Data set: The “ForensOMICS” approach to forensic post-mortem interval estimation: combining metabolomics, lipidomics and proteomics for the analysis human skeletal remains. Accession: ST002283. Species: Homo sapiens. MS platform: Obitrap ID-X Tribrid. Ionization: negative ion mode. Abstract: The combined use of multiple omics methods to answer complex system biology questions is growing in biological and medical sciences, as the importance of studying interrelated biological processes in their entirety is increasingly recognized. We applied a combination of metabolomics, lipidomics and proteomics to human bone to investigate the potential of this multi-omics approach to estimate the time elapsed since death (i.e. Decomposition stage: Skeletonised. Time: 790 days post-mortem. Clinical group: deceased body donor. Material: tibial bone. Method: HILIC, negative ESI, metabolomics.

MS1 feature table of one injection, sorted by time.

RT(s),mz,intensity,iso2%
560,644.594,3.0e4,-
560,725.525,2.7e4,-
560,844.772,2.6e4,-
560,531.881,2.1e4,-
561,981.646,9.1e4,-
561,698.506,4.2e4,-
561,700.505,3.9e4,-
561,1049.633,3.5e4,-
561,944.622,3.4e4,-
561,701.508,2.9e4,-
561,824.542,2.8e4,-
561,708.525,2.3e4,-
561,975.628,4.6e4,-
561,1043.616,2.9e4,-
562,703.596,5.4e4,-
562,903.632,2.7e4,-
562,583.214,2.4e4,-
562,887.461,2.4e4,-
562,527.288,3.0e4,-
562,758.462,2.6e4,-
562,1045.699,2.2e4,-
563,910.680,4.3e4,-
563,717.615,3.7e4,-
563,890.689,2.6e4,-
563,798.508,2.5e4,-
563,902.575,2.4e4,-
563,802.589,1.0e5,-
563,942.577,5.3e4,-
563,841.472,4.0e4,-
563,829.608,2.4e4,-
563,896.578,2.3e4,-
564,949.594,5.9e4,-
564,798.637,5.3e4,-
564,870.578,4.0e4,-
564,1010.562,3.5e4,-
564,462.878,2.8e4,-
564,572.341,2.2e4,-
565,430.926,6.6e4,-
565,875.683,6.1e4,-
565,948.594,5.2e4,-
565,757.618,3.9e4,-
565,494.151,3.6e4,-
565,1016.582,3.3e4,-
565,824.653,3.1e4,-
565,879.553,3.0e4,-
565,881.661,2.6e4,-
565,938.566,2.5e4,-
565,803.593,5.6e4,-
565,662.823,2.9e4,-
565,957.649,2.6e4,-
565,624.862,2.6e4,-
566,524.039,4.2e4,-
566,376.902,3.1e4,-
566,704.807,2.9e4,-
566,473.254,2.2e4,-
566,385.937,2.1e4,-
566,883.599,2.1e4,-
566,530.885,3.5e4,-
566,854.826,2.2e4,-
567,572.430,3.4e4,-
567,446.262,2.1e4,-
567,714.415,3.6e4,-
568,564.818,3.1e4,-
568,463.894,2.5e4,-
568,580.863,2.4e4,-
569,667.605,4.9e4,-
569,363.941,3.0e4,-
569,444.890,2.8e4,-
569,619.564,2.3e4,-
569,656.574,6.2e4,-
569,636.821,3.6e4,-
569,658.575,3.0e4,-
569,740.635,3.0e4,-
569,370.159,2.4e4,-
570,874.695,7.5e4,-
570,824.609,4.4e4,-
570,489.285,2.4e4,-
570,778.615,5.2e4,-
570,972.730,4.8e4,-
570,705.622,2.3e4,-
570,531.881,2.2e4,-
570,998.687,2.2e4,-
571,1154.711,6.5e4,-
571,1148.696,4.8e4,-
571,1076.695,4.3e4,49
571,730.328,2.3e4,-
571,708.525,2.2e4,-
571,974.740,2.1e4,-
572,832.641,1.0e5,-
572,657.576,6.6e4,-
572,910.658,6.3e4,-
572,752.600,5.0e4,-
572,884.682,3.3e4,-
572,730.611,2.7e4,-
572,760.615,2.7e4,-
573,698.584,7.6e4,-
573,627.558,4.0e4,-
573,962.632,2.9e4,-
573,725.603,2.7e4,-
573,746.590,1.1e5,-
